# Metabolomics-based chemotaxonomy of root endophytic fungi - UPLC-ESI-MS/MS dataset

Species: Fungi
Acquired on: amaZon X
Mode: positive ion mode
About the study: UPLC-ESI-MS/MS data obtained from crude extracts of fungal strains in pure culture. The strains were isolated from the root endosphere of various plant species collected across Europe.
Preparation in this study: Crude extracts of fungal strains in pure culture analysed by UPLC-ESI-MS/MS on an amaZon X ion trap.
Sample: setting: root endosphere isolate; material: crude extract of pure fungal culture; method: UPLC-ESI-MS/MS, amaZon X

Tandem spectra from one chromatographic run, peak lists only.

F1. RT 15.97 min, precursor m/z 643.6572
291.1886 <0.37> / 309.2721 <1.00> / 333.1635 <0.38> / 484.2062 <0.42> / 556.2612 <0.38> / 596.8555 <0.38> / 625.3615 <0.53> / 627.3501 <0.59> / 631.1208 <0.89> / 631.7955 <1.00>

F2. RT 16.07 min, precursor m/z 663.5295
283.2801 <0.03> / 297.2745 <0.04> / 495.2438 <0.26> / 496.2602 <0.17> / 543.2882 <0.03> / 551.2939 <0.82> / 552.2511 <0.29> / 607.3071 <1.00> / 608.2858 <0.33> / 645.3098 <0.03>

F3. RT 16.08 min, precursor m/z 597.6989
227.1818 <0.31> / 241.1109 <0.58> / 243.1023 <0.28> / 269.1544 <0.43> / 273.1482 <0.52> / 281.1628 <1.00> / 283.1919 <0.24> / 311.1649 <0.33> / 523.3203 <0.33> / 579.3452 <0.50>

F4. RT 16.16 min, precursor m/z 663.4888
297.2283 <0.11> / 495.2453 <0.31> / 496.2347 <0.16> / 543.4436 <0.05> / 551.3145 <0.76> / 551.8036 <0.05> / 552.2546 <0.34> / 607.3215 <1.00> / 608.3194 <0.37> / 650.7584 <0.05>

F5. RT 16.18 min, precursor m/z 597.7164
255.1430 <0.44> / 269.1062 <0.30> / 281.1035 <0.44> / 309.2136 <0.22> / 313.1833 <0.83> / 371.1876 <0.42> / 578.5239 <0.22> / 579.3328 <1.00> / 580.4092 <0.30> / 581.3181 <0.98>

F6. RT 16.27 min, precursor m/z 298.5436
133.1779 <0.38> / 179.1156 <0.29> / 219.0846 <0.24> / 238.9907 <0.52> / 240.0844 <0.29> / 250.8343 <0.25> / 270.2476 <1.00> / 279.1374 <0.35> / 279.9285 <0.25> / 281.2093 <0.28>

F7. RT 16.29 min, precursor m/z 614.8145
281.2226 <0.43> / 309.2818 <0.52> / 310.2810 <0.11> / 356.0093 <0.12> / 356.9960 <0.10> / 358.0414 <0.18> / 415.2016 <1.00> / 416.1905 <0.20> / 597.3162 <0.79> / 598.3666 <0.20>

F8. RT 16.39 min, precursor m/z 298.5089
133.0468 <0.57> / 175.0666 <0.20> / 184.9905 <0.21> / 197.1151 <0.18> / 225.1161 <0.19> / 240.9596 <0.18> / 243.1005 <1.00> / 263.1459 <0.37> / 280.1747 <0.30> / 281.0455 <0.56>

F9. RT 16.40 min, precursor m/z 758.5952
266.9709 <0.36> / 268.9811 <0.20> / 298.9523 <0.41> / 324.2783 <0.28> / 355.0266 <0.23> / 414.9590 <0.28> / 429.0376 <1.00> / 430.0436 <0.19> / 503.0276 <0.95> / 503.9740 <0.23>

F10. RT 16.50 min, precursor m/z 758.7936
266.9427 <0.28> / 268.9539 <0.31> / 283.0112 <0.18> / 298.9732 <0.28> / 355.0215 <0.34> / 414.9799 <0.35> / 429.0205 <1.00> / 430.0126 <0.34> / 503.0091 <0.80> / 503.9847 <0.25>

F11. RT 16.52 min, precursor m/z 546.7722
252.2155 <0.15> / 255.2105 <0.22> / 259.2329 <0.12> / 366.2996 <0.09> / 413.3716 <0.19> / 510.4617 <0.39> / 511.5305 <0.24> / 528.4539 <0.92> / 529.2892 <1.00> / 530.3728 <0.23>

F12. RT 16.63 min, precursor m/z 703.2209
233.1873 <0.08> / 307.2952 <0.07> / 465.3182 <0.08> / 503.2170 <0.29> / 504.1797 <0.09> / 569.2540 <0.08> / 684.4567 <0.15> / 685.3849 <0.19> / 686.4062 <0.07> / 701.4105 <1.00>
